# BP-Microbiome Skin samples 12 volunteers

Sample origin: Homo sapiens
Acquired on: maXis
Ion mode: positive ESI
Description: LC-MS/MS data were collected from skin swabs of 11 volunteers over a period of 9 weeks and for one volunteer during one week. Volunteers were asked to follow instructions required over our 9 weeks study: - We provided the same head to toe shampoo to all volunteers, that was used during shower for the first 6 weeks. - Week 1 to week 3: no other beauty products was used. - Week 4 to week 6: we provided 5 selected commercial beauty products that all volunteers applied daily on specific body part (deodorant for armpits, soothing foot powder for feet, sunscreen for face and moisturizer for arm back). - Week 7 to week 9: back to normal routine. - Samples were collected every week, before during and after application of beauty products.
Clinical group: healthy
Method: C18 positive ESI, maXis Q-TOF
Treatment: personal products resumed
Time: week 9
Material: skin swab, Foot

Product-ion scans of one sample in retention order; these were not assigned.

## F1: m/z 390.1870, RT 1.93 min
>70%: 213.0894,243.1328. 30-70%: 346.2005,230.1394,372.1833,316.6583,147.0480,292.1184,335.1420,131.0398,259.0901,148.0671,155.0884,320.0385,132.1059,212.1080,285.2115,373.1674,255.1071,110.0749,316.0820,241.0796,236.1157,345.1914,168.1104,355.1881,357.1942,155.0439.

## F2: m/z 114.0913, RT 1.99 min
>70%: 114.0929. 10-30%: 99.5343,75.3933,96.0801.

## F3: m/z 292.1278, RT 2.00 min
>70%: 188.0723,292.1279. 30-70%: 246.1258,144.1051,205.1006,165.0632. 10-30%: 259.1171,123.0439,157.1102,233.0102,129.1058,132.0841,189.0673,235.0538,103.0514,130.0653,244.1059,146.0613,269.1580,177.0859,214.9053,166.0868,219.1017,159.0923,206.1003,223.1099,174.0987,276.2751.

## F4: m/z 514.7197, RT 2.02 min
>70%: 148.0597,102.0510,409.1671,148.0817. 30-70%: 235.0917,235.1332,368.6537,505.7127,155.1182,441.2029,440.6930,183.1124,423.1713,427.2089,397.6859,99.0430,195.0954,239.0942,110.0699,199.1002,490.0780,431.6869,505.2060,406.4427,94.0489,184.1117,418.1929,405.1612.

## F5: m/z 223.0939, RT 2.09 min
>70%: 223.0960. 10-30%: 169.2052,129.0969,202.0198,159.9690,156.9857,170.0855,84.0813,99.0550,205.0117,200.9785,116.0909,182.9924,115.0779,195.1177,141.9370. <10%: 195.9683,189.0510.

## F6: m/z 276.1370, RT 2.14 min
>70%: 188.0709,116.0339. 30-70%: 202.0860,88.0405,159.0911,202.1270,258.1228,136.0744,129.1013,205.1254,95.0850,129.1284,130.0678,261.1209,197.1192,146.0565,207.1003,200.1113,185.8339,201.1193,162.0382,213.0994,183.0639,191.0851,203.0956,89.0618,184.0739,189.0782.

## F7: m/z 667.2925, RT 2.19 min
>70%: 667.2974,394.3112. 30-70%: 320.1323,334.1314,664.8225,183.0775,575.2700,294.1233,352.6629,421.6965,651.2581,594.2480,225.1130,499.2036,395.0458,649.3065,200.0918,414.0366,565.8114,432.6996,660.6414,210.0836,253.1236,410.0337,467.1906,637.8184,648.7645,227.1217.

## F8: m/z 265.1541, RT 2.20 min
>70%: 166.0863,116.0695,86.0970. 30-70%: 156.0630,164.0653,132.1002,166.2034,191.0873,173.0931,215.1406,219.1459,180.1120,101.0613,120.0820,103.0576,149.0582,228.9107,136.0732,151.0355,161.0517,153.0086,197.0244,133.1005,185.0922,256.1434,171.1192,187.1044,205.1227.

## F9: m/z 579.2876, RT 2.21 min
>70%: 579.2922. 10-30%: 276.1366,577.2120,246.1447,155.0836,286.1451,146.0470,201.1194,504.0030,197.1388,334.1822,258.1262,513.2834,566.2558,577.1118,320.1383,167.0811,354.2026,161.0618,193.0489,305.1966,110.0145,378.7103,127.0426,259.0564,288.1332,115.0842,136.0778.

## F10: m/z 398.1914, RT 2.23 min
>70%: 398.1905. 30-70%: 352.1844. 10-30%: 345.1187,110.0711,171.1448,167.0682,380.1815,207.0517,284.1382,286.1551,354.2076,396.2086,225.8411,136.0824,167.1221,271.1788,201.1277,156.0753,390.2044,392.1940,269.1157,352.3081,240.1435,213.1226,308.1931,377.1835,165.0138,363.1324.

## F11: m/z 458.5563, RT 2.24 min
>70%: 458.5542. 30-70%: 446.7217,140.0697,420.6803,454.9694,115.0863,243.1255,283.0982,368.9094,417.2542,237.1310,300.1333,186.1376,440.1954,146.1383,171.1500,187.1832,188.0709,205.1140,183.8798,122.0733,135.0639,186.0957,345.1593,150.0524,215.1414,456.2594,183.0989.

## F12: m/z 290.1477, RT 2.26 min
>70%: 120.0832. 30-70%: 269.1385,109.0678,86.0965,198.0665,140.0791,194.1940,167.0878,173.1087,157.1068,278.8386,174.0830,273.1352,275.0869,259.1331,102.0560,161.1046,261.0459,166.0803,213.1139,227.1095,258.1644,226.1728,246.1601,131.0511,209.1020,102.0750,188.1200.

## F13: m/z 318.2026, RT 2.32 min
>70%: 209.0850,159.1136,185.0815,187.1093,281.1017,197.0796. 30-70%: 227.0927,263.0872,194.0540,316.2161,160.1196,221.0777,261.0215,133.0501,159.1401,163.0712,207.0747,86.0937,112.0780,173.1286,188.1119,132.1024,169.1224,178.0662,210.0843,265.9521,170.0544,183.1124.

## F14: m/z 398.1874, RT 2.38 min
>70%: 167.0717. 30-70%: 398.1885. 10-30%: 270.1604,316.1635,363.1412,129.0540,334.1400,345.1298,183.1017,389.2197,364.1371,392.0289,380.2477,196.0602,270.0787,380.2128,129.1011,377.0178,195.1093,265.1519,313.1081,272.1769,132.1047,238.0718,333.1545,237.1250,318.1141,352.1846.

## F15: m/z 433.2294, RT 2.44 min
>70%: 284.1260. 30-70%: 231.1683,246.1478,159.1300,415.2214,256.1328,187.1099,274.1391,195.0566,257.1508,331.2197,249.0726,298.2011,213.1401,264.0912,390.2046,159.0937,170.0829,267.1107,129.1037,235.1607,311.1606. 10-30%: 203.0688,102.0530,233.1318,185.0571,300.8709,162.1003.

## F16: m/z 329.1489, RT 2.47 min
>70%: 136.0756. 30-70%: 329.1517,197.1304,169.1316. 10-30%: 166.0848,209.1280,241.0841,137.0770,312.0941,125.0944,132.1002,157.1352,243.1349,275.0904,327.1817,197.0970,203.1119,301.1848,321.1279,124.9299,91.0503,183.1098,229.1544,284.1451,301.1227,107.0469,251.1727,136.1010.

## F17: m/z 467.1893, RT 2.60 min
>70%: 467.1860. 10-30%: 137.0652,272.0949,185.0908,283.1708. <10%: 184.0697,210.1411,227.2325,87.0528,115.0821,299.0943,433.7298,281.1337,464.7745,437.1687,286.1626,315.0546,291.1341,408.1438,422.2116,426.1865,436.0513,257.0542,267.1660,352.6666,212.1429,285.1177,289.1363.

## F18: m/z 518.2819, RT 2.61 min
>70%: 518.2819. 30-70%: 512.9458,137.0582,513.6123,201.1222,253.0995,110.0709,486.0203,507.4363,488.3106,512.6089,157.0928,372.1891,512.2769,331.1438,126.0567,126.0723,432.2530,507.5886,287.1454. 10-30%: 84.0849,511.3037,492.6560,129.1018,185.1006,187.1236,236.1494,131.0808.

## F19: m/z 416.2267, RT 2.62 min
>70%: 416.2260,216.1266. 30-70%: 202.1074,133.0903,85.0355,171.1423,301.2056,211.1164,206.1518,205.1341,105.0693,103.0960,107.0490,187.1018,298.2012,159.0649,130.0859,340.0257,158.0936,177.1099,256.2899. 10-30%: 187.0746,254.0322,303.1616,381.1127,189.1030,217.1241,399.2253.

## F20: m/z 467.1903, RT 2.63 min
>70%: 467.1894. 30-70%: 266.1597,265.1456,283.1562,171.1580. 10-30%: 163.0433,232.0798,159.0875,461.2414,452.1629,120.0655,136.0779,195.0983,239.1466,463.8665,254.1653,334.9932,224.1476,340.1320,458.7685,139.0483,202.1187,277.1120,323.0724,129.1037,190.0583,209.1137,437.2935.

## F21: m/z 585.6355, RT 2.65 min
>70%: 585.6295. 30-70%: 102.0545. 10-30%: 511.3670,352.1655,181.0534,480.2249,583.3467,221.0707,279.1942,267.1011,171.0774,514.2796,186.1203,395.2079,460.2601,187.1182,407.2770,98.0623,171.1164,168.0333,579.6403,155.1183,360.1086,116.0738,531.2554,233.0530,344.2028,353.2457.

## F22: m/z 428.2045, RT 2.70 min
>70%: 226.1022,184.0786,428.2065. 30-70%: 186.0808,410.2592,155.0762,104.1070,187.0719,154.0629,353.1596,219.1426,299.1219,303.1581,153.1439,276.0937,282.0914,211.1424,86.0984,244.1217,225.1086,328.9986,328.1878,201.1307,247.1176,277.1451. 10-30%: 269.1061,129.1037,407.2007.

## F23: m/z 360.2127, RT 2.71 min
>70%: 163.0753. 30-70%: 246.1541,197.1333,331.2234,245.1293,352.2599,229.1233,228.1285,103.0394,188.0793,217.1340,263.1280,164.0882,207.0990,313.2049,345.0958,105.0315,231.1208,143.1189,133.0318,161.0669,169.1322,324.1416,99.0807,249.0789,201.1264,259.0757,181.0473.

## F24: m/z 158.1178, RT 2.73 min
>70%: 158.1143. 30-70%: 113.0946,141.0880,139.9663,86.0984,110.9527. 10-30%: 142.0293,128.9704,97.0628. <10%: 127.9407.

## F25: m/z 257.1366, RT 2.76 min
>70%: 257.1374. 10-30%: 228.9798,111.0829,197.0869. <10%: 175.0759,202.0846,203.1089,234.1435,117.0524,232.9830,139.1068,164.0762,239.1249,241.1104,215.0569,221.1540,141.0856,221.0245,152.9962,241.1674,220.0502,231.0481,239.1526,159.1174,151.0794,226.1789,193.0847,149.1504.

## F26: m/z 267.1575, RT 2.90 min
>70%: 267.1547. 10-30%: 95.0502,187.0691,209.1251,251.1206,189.1276,109.0969,209.0791,207.2035,169.8704,249.1117,197.0830,136.0871,165.0726,237.1189,250.1059,131.0831,115.0800,101.0593. <10%: 252.1157,261.1436,258.1837,233.0741,257.1180.

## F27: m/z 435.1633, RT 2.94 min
>70%: 167.0689,181.0509,417.1575. 30-70%: 365.1012,86.0984,184.1037,427.2171,86.1113,187.0772,142.1526,191.0666,320.1596,427.7391,279.1408,252.1313,226.1161,345.1362,400.1471,234.0858,129.1082,227.0647,249.1177,203.0665,282.0412,166.0215,137.0209,156.0754,351.1785.

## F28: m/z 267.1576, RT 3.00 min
>70%: 267.1544. 10-30%: 188.0791,99.0459,249.1122,162.1079,206.1717,110.9779,251.2262,249.1620,231.1041,251.1926,189.0892,183.0667,203.1005,263.0713,107.8526,126.9578. <10%: 205.0827,220.1033,209.1467,250.1094,233.2258,257.0860,111.0407,127.0810,167.1299,93.0663,185.1301.

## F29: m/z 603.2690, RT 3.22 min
>70%: 415.1647. 30-70%: 263.0789,245.0710,227.0596,167.0717. 10-30%: 271.0922,219.1046,600.6808,181.0442,156.0877,135.0455,102.0610,245.1475,177.1044,205.0848,231.0933,297.0760,399.1534,210.1266,213.1139,506.3797,212.1370,416.1706,449.0903,228.0648,401.1974,488.2312,161.0566.

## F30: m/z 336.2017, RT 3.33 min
>70%: 301.1633. 30-70%: 133.0890,301.0674,146.0301,189.0673,251.0592,83.0835,192.1053,259.0915,185.0516,113.1305,318.1990,270.0590,163.1092,177.0092,320.1524,247.1530,310.0568,313.0077,302.1653,316.2199,301.1019,296.0627,166.0829,167.0887,161.1374,209.1135,113.0629.

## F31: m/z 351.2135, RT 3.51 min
>70%: 351.2120. 30-70%: 145.1020,219.1429. 10-30%: 174.2064,318.0679,172.1058,333.1835,292.1287,296.1962,293.1829,309.1964,298.1599,303.1579,340.7077,146.0902,226.1520,274.0560,316.2058,112.0800,170.9603,248.1541,196.0462,320.0991,235.0930,217.0849,150.1085,219.1989,317.1787.

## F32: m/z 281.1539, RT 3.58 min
>70%: 107.0455,227.1275,275.1166. 30-70%: 153.0650,133.0636,161.0941,253.1930,161.0541,163.1142,193.0432,265.1046,114.0394,201.1277,97.0980,167.1092,241.0500,223.0565,95.0850,156.0803,263.0841,192.0722,200.0578,264.1363,249.0254,262.1467. 10-30%: 259.0371,181.1405. <10%: 152.1490.

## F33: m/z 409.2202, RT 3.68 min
>70%: 393.2027,161.0567,409.2198,305.1793,221.1162,209.0619,254.1969,111.0805. 30-70%: 321.1350,247.1133,107.0901,165.0879,244.1434,353.2492,407.2410,331.1800,192.1385,391.1949,252.1346,363.1553,127.1102,213.1082,283.0805,155.1133,219.1048,335.1059,281.0839,137.0559.

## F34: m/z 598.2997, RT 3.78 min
>70%: 598.3022,249.1070,184.0754. 30-70%: 97.0314,379.2791,213.1285,366.1123,410.2026,501.2842,267.1106,328.1264,586.3028,137.8273,209.1452,370.1247,159.0949,195.1010,311.0133,430.1765,297.1310,529.2088,563.3077,153.0848,182.1131,91.0540,146.0662,193.0820,315.1215.

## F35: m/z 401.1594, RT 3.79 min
>70%: 383.1414,167.0723,401.1547,330.1076,353.1048. 30-70%: 222.1638,153.0946,350.2217,188.1200,399.1967,356.1356,163.1447,370.6718,293.0740,183.1011,197.0690,233.0953,290.1749,398.7088,145.0685,261.8218,263.0713,269.1060,351.1822,121.0651,267.0684,155.1058,331.1924.

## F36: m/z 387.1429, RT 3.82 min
>70%: 337.1111,339.1171. 30-70%: 357.1367,254.1842,305.0334,183.1393,197.1333,215.0738,257.1689,171.0643,175.0760,294.1812,305.1515,360.2592,182.0809,276.0870,295.0957,369.1280,159.0498,257.0701,234.0706,288.0725,296.0663,304.0759,351.1674,233.7605,338.1220,349.1252.

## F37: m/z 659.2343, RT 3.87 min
>70%: 181.0488. 30-70%: 383.1645,555.1377,167.0693,235.1028,417.1544,251.1066,311.2308,429.2042,209.0756,211.0875,615.3226,483.2545,261.0922,390.2165,219.0695,331.1258,201.1335,433.1587,162.1055,191.0874,470.9233,486.2483,373.2292,407.2288,385.4599,477.9943,542.8088.

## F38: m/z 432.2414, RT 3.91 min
>70%: 432.2433. 30-70%: 293.2164. 10-30%: 109.1033,243.1227,258.1229,240.1049,371.0972,211.1512,286.1158,212.1402,134.0426,122.0296,273.1521,399.2355,81.0701,153.0973,178.1221,281.1742,259.0599,141.0896,190.1598,244.1436,152.1199,219.0844,297.6867,221.1105,233.0743,85.0631.

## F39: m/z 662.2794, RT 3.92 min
>70%: 181.0490,191.0677,209.0817. 30-70%: 643.0458,492.0654,405.2538,203.2112,104.0550,589.3254,387.1364,399.1501,607.6741,508.1984,207.1035,298.1225,451.2590,481.3209,402.1289,235.0725,331.1043,367.1138,383.1609,418.1587,482.1848,183.0669,281.1408,356.1286,393.0651.

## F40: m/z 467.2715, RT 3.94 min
>70%: 467.2776. 30-70%: 311.1328,465.2786,465.2270,221.0838,118.0893,378.2348,431.2518,317.2498,347.2152. 10-30%: 227.1338,333.1547,375.0712,247.0970,332.1214,405.2496,352.1854,408.2124,431.2991,93.0702,121.0368,170.0804,125.0944,153.0554,228.1356,243.1444,309.1268,321.0497.

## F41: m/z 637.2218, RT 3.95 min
>70%: 637.2184. 30-70%: 408.1120,635.2608,209.1080,289.0587,222.0603,566.2656,606.5718,557.2382,586.2552,600.4137,317.1683. 10-30%: 440.1362,543.1565,139.0483,177.0518,351.0745,413.2766,233.1469,177.1206,471.1133,137.0606,110.0709,346.1381,407.2370,457.2711,617.4352,327.1120.

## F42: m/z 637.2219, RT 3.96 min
>70%: 584.7014,635.3359,495.2763,171.0800,614.6672,601.3541,353.1896,396.1253,383.1102,391.1911,311.1888,137.0606,164.1163,228.9139,437.1481,345.1291,352.1592,441.1421. 30-70%: 309.1128,367.1974,458.2493,514.3066,195.0650,473.8182,637.2277,373.1756,635.2918,191.1231.

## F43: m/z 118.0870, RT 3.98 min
>70%: 118.0860. 10-30%: 101.0554.

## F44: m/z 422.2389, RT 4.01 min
>70%: 387.1978,388.1998. 30-70%: 245.1415,227.1243,151.0747,169.0837,377.0836,217.0353,404.2378,386.2723,121.0631,151.1113,293.2104,149.1336,203.1262,396.0581,376.7440,301.1885,301.1161,383.9745,171.0410,256.1436,314.1486,316.0860,369.1955,345.0996,167.0705,217.1408.

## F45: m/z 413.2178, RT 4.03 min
>70%: 413.2143. 30-70%: 377.2353,125.0973,353.2231,290.0633,147.1181,397.2179. 10-30%: 210.0980,114.0926,179.1093,168.0693,258.1806,233.1470,95.0483,102.0852,185.1383,212.0996,120.0851,254.1462,377.2842,181.1219,197.0789,345.2102,217.0967,293.2035,322.1940,361.2297,335.1751.

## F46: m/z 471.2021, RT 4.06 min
>70%: 309.1515. 30-70%: 277.1198,310.1520,469.2403. 10-30%: 188.0765,157.0729,171.1033,250.1153,454.2365,187.0773,311.1502,319.1432,178.0715,363.1781,163.0733,237.0852,352.1703,158.0711,98.0052,191.0406,405.6577,185.1004,177.0861,245.1415,452.3024,202.0933,208.9039,327.1945.

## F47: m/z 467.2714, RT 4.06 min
>70%: 431.2288,309.1476,102.0711,227.1247. 30-70%: 230.2029,249.1280,169.0682,251.1539,151.1113,287.1690,290.8425,123.1146,140.0722,180.0854,89.0619,166.8705,349.1996,243.1350,435.2506,189.1085,429.2758,121.1002,156.8388,321.2099,277.1319,343.0051,441.1639,464.3033.

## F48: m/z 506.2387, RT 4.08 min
>70%: 309.1503. 30-70%: 277.1186,317.1548,227.1367. 10-30%: 441.1638,111.0700,310.1540,159.1024,169.1017,261.0890,404.4854,164.1111,165.0905,133.0868,392.1430,469.2939,463.2372,471.2578,301.2021,349.2107,284.0714,209.0820,123.0439,404.1776,291.0798,504.3021,349.1438,391.2145.

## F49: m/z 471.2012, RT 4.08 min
>70%: 309.1459,310.1512. 30-70%: 235.1302,111.0805,82.0179,215.1270,453.2643,269.1745,185.0949,236.0822,121.0302,217.0498,367.1401,193.0848,108.0550,453.1967,161.0618,193.1373,352.2187,419.2303,212.2095,157.1003,161.0971,164.0755,165.1288,212.9805,200.1254,349.1289.

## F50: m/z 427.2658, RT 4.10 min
>70%: 427.2654. 10-30%: 219.1489,209.1596,253.9370,157.1028,251.1223,139.1162,141.0857,205.1597,193.1235,328.1300,408.1962,169.1327,185.1166,193.0820,386.1236,402.3669,199.1171,243.9384,416.7511,149.0995,385.1788,289.1836,395.1572,211.1336,177.0517,260.9990,139.0787.

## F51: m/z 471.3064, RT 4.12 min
>70%: 471.3054. 30-70%: 371.2148. 10-30%: 324.2225,127.0743,331.1787,209.1338,433.2565,450.9884,394.1098,417.2690,185.1355,274.1186,123.1278,272.1605,175.1312,451.1446,454.2322,139.0506,436.2506,241.1613,309.1677,263.1230,162.0700,370.3505,421.2475,187.0718,435.2630,191.0653.
